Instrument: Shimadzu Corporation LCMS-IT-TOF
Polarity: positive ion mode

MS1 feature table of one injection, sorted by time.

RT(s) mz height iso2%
1181 199.179 2.0e4 -
1183 107.961 5.1e4 -
1183 103.067 3.2e4 -
1184 188.954 1.9e5 -
1186 173.077 9.6e4 -
1187 190.954 7.3e4 -
1187 115.079 4.0e4 -
1187 145.980 3.0e4 -
1187 105.161 1.7e4 -
1190 181.012 3.0e4 -
1192 145.987 4.5e4 -
1192 171.147 4.3e4 -
1195 188.958 1.7e5 -
1196 123.082 2.4e4 -
1197 105.273 3.2e4 -
1198 105.161 2.0e4 -
1202 148.992 3.7e4 -
1205 132.531 1.4e5 -
1205 145.254 2.0e4 -
1206 132.003 1.6e5 -
1206 104.965 7.4e4 -
1207 95.056 1.4e5 -
1207 103.065 1.0e5 -
1207 188.958 8.1e4 -
1207 146.070 5.5e4 -
1208 195.121 2.4e4 -
1209 185.112 1.2e5 -
1209 145.986 5.0e4 -
1209 107.961 4.3e4 -
1209 181.012 3.3e4 -
1210 74.058 1.3e5 -
1210 173.080 4.7e4 -
1211 184.984 3.0e4 -
1216 74.054 1.1e5 -
1217 173.080 3.7e4 -
1218 136.045 1.9e5 -
1220 111.016 1.4e5 -
1220 81.042 1.1e5 -
1221 132.001 1.8e5 -
1221 146.064 6.6e4 -
1223 124.084 2.7e4 -
1226 74.057 1.5e5 -
1227 146.070 2.5e4 -
1228 188.955 1.7e5 -
1228 132.531 9.4e4 -
1230 171.147 4.3e4 -
1231 111.015 1.3e5 -
1231 115.084 7.4e4 -
1232 187.097 3.0e4 -
1233 133.037 2.7e4 -
1236 184.167 3.0e4 -
1237 95.056 1.4e5 -
1237 170.090 2.4e4 -
1241 148.992 3.3e4 -
1243 74.059 5.6e4 -
1244 181.012 3.7e4 -
1244 107.961 3.4e4 -
1244 105.161 2.7e4 -
1244 145.254 1.7e4 -
1245 132.531 1.2e5 -
1246 84.062 2.3e4 -
1247 106.042 2.2e5 -
1247 146.063 4.0e4 -
1248 74.055 1.5e5 -
1248 107.966 3.0e4 -
1252 105.416 1.7e4 -
1253 115.083 4.3e4 -
1255 105.156 2.4e4 -
1258 111.018 1.4e5 -
1260 90.973 1.7e5 -
1261 148.992 4.6e4 -
1261 105.272 3.2e4 -
1263 107.961 5.6e4 -
1264 136.043 1.9e5 -
1267 158.961 1.6e5 -
1267 105.161 2.7e4 -
1268 111.017 1.4e5 -
1268 171.148 4.4e4 -
1271 158.965 1.6e5 -
1274 188.955 1.6e5 -
1274 136.048 1.4e5 -
1275 173.079 4.8e4 -
1276 145.986 3.5e4 -
1277 181.012 3.0e4 -
1279 132.002 2.2e5 -
1280 84.062 2.3e4 -
1281 136.040 1.8e5 -
1282 105.410 2.4e4 -
1283 132.004 2.0e5 -
1283 185.116 9.8e4 -
1285 103.062 5.7e4 -
1285 171.147 2.7e4 -
1287 112.013 6.8e4 -
1289 157.079 3.0e4 -
1291 92.035 3.7e4 -
1291 146.070 3.0e4 -
1294 107.961 5.8e4 -
1295 145.986 4.2e4 -
1297 84.062 7.5e4 -
1298 132.530 1.4e5 -
